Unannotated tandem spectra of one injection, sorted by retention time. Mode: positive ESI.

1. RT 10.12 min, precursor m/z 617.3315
617.3303 999
497.3787 79
537.3687 31
615.4240 30

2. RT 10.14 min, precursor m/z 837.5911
837.5910 999
837.4644 76

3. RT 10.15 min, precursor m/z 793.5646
793.5650 999
184.0732 22

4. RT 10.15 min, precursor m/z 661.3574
661.3577 999
541.4083 37

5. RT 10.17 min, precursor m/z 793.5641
793.5641 999
793.4386 100

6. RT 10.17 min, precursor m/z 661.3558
661.3572 999
541.4033 33

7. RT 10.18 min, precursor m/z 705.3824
705.3835 999
184.0735 52

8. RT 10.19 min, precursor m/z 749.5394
749.5372 999
177.1125 18

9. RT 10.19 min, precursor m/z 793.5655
793.5646 999
793.4360 480

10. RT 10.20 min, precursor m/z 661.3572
661.3574 999
133.0868 34
541.4132 31

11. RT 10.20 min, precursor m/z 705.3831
705.3830 999
585.4381 45
184.0703 37

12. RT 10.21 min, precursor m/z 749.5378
749.5372 999
629.4617 17

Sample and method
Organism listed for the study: Homo sapiens
Acquired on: maXis
This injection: material: child mattress dust; health: no asthma
Title: Mattress Dust
Repository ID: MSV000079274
